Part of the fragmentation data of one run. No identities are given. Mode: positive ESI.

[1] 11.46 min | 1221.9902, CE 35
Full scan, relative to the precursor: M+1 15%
1090.167 (999), 990.043 (509), 766.030 (344), 766.650 (281), 1071.162 (164), 969.923 (158), 1090.983 (130), 978.413 (123), 878.236 (105), 890.084 (79), 1175.310 (79), 977.804 (73), 778.514 (64), 451.536 (58), 646.346 (26)

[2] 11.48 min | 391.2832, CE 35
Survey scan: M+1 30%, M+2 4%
148.961 (999), 150.056 (704), 278.988 (531), 279.945 (458), 167.959 (196), 345.324 (161), 166.981 (122), 359.922 (100), 374.896 (92), 346.139 (84), 352.063 (80), 351.100 (74), 261.146 (65), 344.308 (36), 347.356 (32), 159.000 (27), 140.925 (24)

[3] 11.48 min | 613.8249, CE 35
583.517 (999), 299.274 (482), 571.884 (411), 355.260 (244), 358.133 (136), 403.875 (106), 410.864 (86)

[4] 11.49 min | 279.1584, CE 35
204.815 (999), 261.245 (315), 148.933 (302), 167.049 (156), 237.834 (149), 243.247 (120), 241.248 (75), 233.023 (68), 221.122 (65), 223.094 (48), 270.336 (24), 217.101 (24), 264.243 (22), 191.173 (19), 250.229 (19), 235.256 (12), 201.005 (11), 99.076 (10), 255.830 (10), 97.112 (10), 135.123 (10)

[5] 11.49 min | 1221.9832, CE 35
1089.985 (999), 990.142 (354), 878.123 (190), 1091.061 (71), 991.210 (58), 677.906 (55), 877.496 (51), 778.767 (50), 499.608 (44), 1070.169 (38), 1107.725 (37), 889.721 (36), 778.067 (34), 655.937 (30), 978.561 (22), 998.784 (18), 890.591 (17), 867.124 (15), 666.132 (12), 745.874 (11)

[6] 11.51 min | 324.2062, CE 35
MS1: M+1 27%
268.135 (999), 211.976 (23)

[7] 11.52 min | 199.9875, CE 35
158.939 (999), 182.045 (30)

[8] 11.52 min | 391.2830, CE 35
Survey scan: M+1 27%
279.921 (999), 148.985 (841), 150.033 (590), 167.056 (352), 278.832 (327), 374.043 (243), 168.032 (232), 286.080 (148), 356.168 (76), 349.336 (43), 350.889 (41), 319.095 (39), 343.792 (37), 303.010 (19)

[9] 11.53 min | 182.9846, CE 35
141.891 (999), 159.702 (32), 164.914 (15)

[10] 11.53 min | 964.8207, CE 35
950.896 (999), 934.982 (736), 890.188 (267), 811.210 (212)

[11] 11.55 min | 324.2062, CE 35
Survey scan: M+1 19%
268.147 (999), 212.046 (20)

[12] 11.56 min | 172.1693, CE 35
130.894 (999), 153.947 (129), 148.910 (61), 126.044 (57), 154.904 (24)

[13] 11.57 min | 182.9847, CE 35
141.850 (999), 159.817 (17), 165.191 (16)

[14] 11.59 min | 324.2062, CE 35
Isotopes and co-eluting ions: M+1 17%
268.169 (999), 212.089 (17)

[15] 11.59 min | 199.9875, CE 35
158.883 (999), 181.896 (28)

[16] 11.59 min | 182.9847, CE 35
141.869 (999), 159.695 (16)

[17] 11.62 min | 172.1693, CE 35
130.932 (999), 149.049 (32), 73.992 (22), 89.021 (17)

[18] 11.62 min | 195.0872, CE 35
138.046 (999), 88.928 (109), 151.146 (72), 176.974 (70), 132.944 (33), 154.094 (33), 130.978 (16)

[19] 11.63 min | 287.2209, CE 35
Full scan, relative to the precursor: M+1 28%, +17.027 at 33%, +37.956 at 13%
269.103 (999), 225.034 (434), 163.018 (339), 175.031 (324), 195.112 (234), 245.976 (132), 212.953 (121), 223.033 (116), 159.174 (103), 227.268 (94), 153.084 (57), 242.098 (56), 217.036 (46)

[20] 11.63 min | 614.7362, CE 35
217.095 (999), 588.221 (955), 598.985 (677), 564.236 (400), 398.310 (316), 401.257 (242), 578.549 (165)

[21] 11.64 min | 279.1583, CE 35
204.878 (999), 167.132 (532), 236.941 (400), 261.013 (164), 262.262 (157), 148.988 (127), 238.059 (84), 144.116 (39)

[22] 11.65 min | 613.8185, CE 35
569.811 (999), 606.341 (687), 526.331 (617), 596.153 (601), 603.476 (470), 284.262 (454), 604.959 (408), 205.106 (366), 396.971 (299)

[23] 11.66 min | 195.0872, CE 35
138.035 (999), 176.978 (288), 150.914 (86), 153.980 (84), 133.109 (84), 88.861 (66), 153.192 (62), 138.963 (21), 163.115 (18), 107.031 (13)

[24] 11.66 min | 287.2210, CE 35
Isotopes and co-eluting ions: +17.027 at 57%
241.226 (999), 268.985 (958), 246.035 (662), 225.196 (460), 174.875 (410), 199.032 (380), 151.054 (320), 172.157 (262), 244.935 (254), 244.199 (242), 270.007 (234), 145.001 (209), 187.023 (183), 227.290 (169), 170.938 (140), 156.992 (127), 159.141 (116), 213.106 (110), 259.019 (102), 121.089 (91), 251.140 (89), 267.050 (85), 162.908 (80), 219.167 (61), 228.920 (55)

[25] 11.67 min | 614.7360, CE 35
597.154 (999), 593.528 (665), 509.142 (461), 381.201 (200), 596.395 (163)

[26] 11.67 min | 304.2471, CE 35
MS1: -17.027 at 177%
287.054 (999), 263.916 (925), 262.844 (919), 286.104 (756), 258.317 (209), 245.061 (123), 259.038 (109), 276.829 (68), 271.191 (57), 283.290 (41), 154.179 (33), 281.087 (14)

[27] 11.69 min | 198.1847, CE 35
156.836 (999), 180.103 (489), 97.027 (461), 83.042 (362), 120.990 (323), 80.967 (258), 114.078 (253), 68.931 (247), 94.860 (204), 162.875 (171), 138.064 (164), 124.035 (144), 92.924 (143), 128.077 (122), 109.036 (110), 72.079 (94), 142.098 (92), 107.142 (84), 122.934 (78), 111.105 (78), 100.071 (76), 185.813 (70), 174.962 (67), 160.991 (65), 139.137 (62), 81.911 (60), 170.072 (54), 84.946 (43)

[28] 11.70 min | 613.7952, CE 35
567.206 (999), 455.768 (734), 339.319 (589), 568.207 (353), 587.754 (330), 554.764 (314), 309.364 (258), 597.136 (206), 509.415 (155)

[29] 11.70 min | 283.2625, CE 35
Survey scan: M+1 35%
265.154 (999), 247.243 (892), 132.997 (363), 241.237 (304), 242.041 (231), 239.067 (125), 120.930 (116), 195.109 (97), 223.827 (95), 208.019 (92), 135.063 (78), 143.143 (72), 177.065 (60), 213.159 (56), 214.140 (55), 267.221 (50), 191.073 (48), 183.061 (48), 185.109 (46), 198.945 (44), 254.904 (43), 237.182 (38), 153.066 (32), 204.985 (30), 92.894 (25), 223.188 (23)

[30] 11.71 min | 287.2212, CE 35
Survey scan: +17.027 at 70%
269.221 (999), 224.950 (671), 270.304 (547), 246.933 (528), 223.045 (476), 246.059 (475), 277.902 (435), 189.076 (427), 250.959 (401), 199.172 (300), 241.063 (296), 214.064 (274), 163.083 (173), 110.882 (138), 259.230 (134), 100.081 (129), 252.036 (122), 232.791 (110), 263.790 (102), 226.918 (101), 168.829 (96), 154.907 (87), 224.149 (80), 147.067 (74), 180.914 (68), 187.128 (64), 159.089 (55)

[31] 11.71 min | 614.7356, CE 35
357.099 (999), 582.153 (801), 597.148 (752), 274.998 (639), 571.223 (335), 375.670 (219), 596.177 (185), 283.143 (160)

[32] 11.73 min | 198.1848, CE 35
156.952 (999), 82.902 (484), 121.111 (461), 163.029 (396), 179.926 (370), 92.889 (328), 142.043 (311), 68.978 (309), 96.991 (303), 94.999 (277), 110.905 (258), 80.990 (201), 107.006 (189), 99.898 (153), 127.967 (135), 113.999 (123), 134.912 (90), 152.056 (82), 70.896 (78), 66.977 (71), 140.018 (57), 69.980 (57), 136.968 (56), 125.097 (55), 153.200 (53), 109.123 (51), 124.098 (51), 139.061 (42)

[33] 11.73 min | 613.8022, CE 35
586.591 (999), 534.690 (901), 517.115 (730), 577.534 (686), 595.941 (624), 568.366 (604), 455.453 (409), 580.551 (256), 356.028 (256), 478.893 (199), 567.202 (198), 327.027 (194)

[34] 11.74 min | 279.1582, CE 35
204.951 (999), 204.168 (263), 149.056 (231), 237.797 (184), 261.095 (122), 251.788 (62), 221.125 (37), 238.943 (32), 215.986 (27), 233.040 (26), 243.302 (24), 179.121 (16), 218.888 (15), 181.873 (11), 101.031 (11), 152.997 (10)

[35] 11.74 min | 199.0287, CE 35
158.009 (999), 181.130 (368), 96.966 (140), 110.908 (134), 163.194 (129), 100.004 (116), 80.918 (103), 121.129 (96), 66.927 (76), 106.889 (74), 72.003 (72), 125.148 (70), 128.041 (49), 68.985 (47), 171.109 (40), 98.024 (40), 112.132 (32), 96.096 (28), 85.029 (24), 153.151 (23), 79.006 (22), 143.151 (20), 108.114 (19), 161.015 (18), 135.028 (15), 129.042 (13), 95.056 (13), 77.023 (12)

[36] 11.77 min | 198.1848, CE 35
156.880 (999), 96.990 (765), 180.141 (540), 92.928 (487), 82.979 (458), 121.041 (403), 107.023 (395), 100.087 (266), 111.030 (241), 94.966 (237), 128.099 (160), 81.072 (155), 125.043 (133), 85.058 (118), 85.936 (94), 114.101 (89), 71.094 (82), 68.891 (58), 137.859 (54), 135.051 (53), 124.090 (51), 152.918 (46), 171.053 (34), 174.952 (34), 95.942 (33), 181.210 (32), 170.057 (31), 109.949 (24)

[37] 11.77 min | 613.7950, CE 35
577.430 (999), 594.871 (962), 357.092 (351), 569.310 (339), 501.483 (321), 572.034 (306), 567.990 (258), 497.377 (257), 415.332 (241)

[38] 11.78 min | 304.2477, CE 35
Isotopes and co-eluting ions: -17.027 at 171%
262.912 (999), 287.046 (728), 286.263 (516), 263.920 (441), 258.224 (225), 276.852 (153), 283.760 (150), 292.315 (148), 258.971 (142), 280.849 (139), 183.219 (96), 199.112 (79), 228.968 (49), 246.021 (34), 262.027 (32), 218.825 (21)

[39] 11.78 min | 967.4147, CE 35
878.209 (999), 881.878 (777), 552.483 (749), 921.793 (572)

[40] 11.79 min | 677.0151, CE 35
630.168 (999), 578.650 (979), 589.347 (442)

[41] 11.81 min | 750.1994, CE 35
668.875 (999), 714.052 (788), 433.957 (624), 738.783 (447), 734.976 (440), 728.632 (414), 708.648 (388), 677.770 (177)

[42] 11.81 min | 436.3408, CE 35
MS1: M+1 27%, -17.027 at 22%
391.132 (999), 220.028 (136), 418.068 (76), 213.249 (56), 314.938 (47), 182.801 (42), 381.003 (29), 322.012 (24), 278.958 (22), 408.915 (16)

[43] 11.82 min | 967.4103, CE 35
948.559 (999), 931.131 (409)

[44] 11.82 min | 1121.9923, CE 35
989.978 (999), 991.115 (190), 878.121 (168), 890.246 (146), 778.047 (83), 633.917 (80), 532.080 (56), 858.310 (45), 546.167 (45), 765.967 (34), 790.318 (34), 667.333 (28), 779.061 (26), 655.213 (25), 879.126 (24), 666.191 (23), 421.097 (22), 898.021 (18), 879.955 (17), 797.699 (15)

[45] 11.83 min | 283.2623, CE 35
265.302 (999), 274.945 (93), 149.066 (86), 259.993 (81), 123.076 (74), 167.129 (62), 212.984 (62), 132.900 (61), 120.936 (59), 97.062 (53), 176.936 (45), 134.989 (42), 163.110 (36), 125.039 (35), 253.890 (28), 169.032 (27), 109.004 (24), 83.037 (21), 223.065 (21), 155.106 (21), 156.945 (21), 248.270 (19), 239.139 (19), 220.924 (16), 226.129 (15), 110.979 (15), 227.186 (13), 95.100 (11)

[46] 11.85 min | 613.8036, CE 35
596.036 (999), 442.521 (918), 568.004 (827), 572.166 (495), 281.133 (314), 601.220 (258), 558.402 (212), 397.080 (199), 535.631 (108), 271.187 (61)

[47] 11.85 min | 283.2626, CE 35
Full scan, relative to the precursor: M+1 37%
265.321 (999), 247.146 (550), 177.119 (127), 167.149 (90), 165.001 (72), 121.071 (69), 154.985 (67), 239.233 (66), 255.088 (65), 150.933 (64), 134.979 (62), 185.180 (60), 237.150 (55), 225.225 (55), 263.018 (53), 95.046 (53), 222.911 (47), 229.115 (47), 127.021 (47), 252.948 (33), 227.150 (29), 128.955 (25), 224.037 (24), 171.936 (21), 238.178 (20), 172.975 (17), 198.219 (16), 268.089 (14)

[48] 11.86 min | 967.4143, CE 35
948.973 (999), 677.587 (409), 355.088 (222), 351.060 (221)

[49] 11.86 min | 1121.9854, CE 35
990.126 (999), 890.206 (687), 666.180 (344), 778.286 (210), 991.251 (106), 791.037 (96), 779.050 (90), 656.004 (79), 866.902 (71), 859.432 (71), 878.213 (62), 856.428 (47), 1008.883 (37), 767.261 (28), 910.042 (27), 564.170 (26), 898.247 (22), 644.149 (20)

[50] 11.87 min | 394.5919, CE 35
377.280 (999), 373.717 (750), 363.074 (678), 271.203 (610), 385.387 (459), 292.982 (299), 352.840 (266), 351.093 (223), 375.437 (195), 348.846 (129), 356.208 (71)

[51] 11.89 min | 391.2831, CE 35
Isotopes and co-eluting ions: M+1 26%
280.072 (999), 149.042 (769), 279.113 (642), 150.134 (311), 259.729 (198), 166.839 (189), 226.958 (148), 318.182 (82), 368.753 (69), 373.867 (66), 351.242 (52), 261.705 (41), 153.096 (34)

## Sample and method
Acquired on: LTQ-FT (Thermo Fisher Scientific)
Sample: a blank or control run
Title: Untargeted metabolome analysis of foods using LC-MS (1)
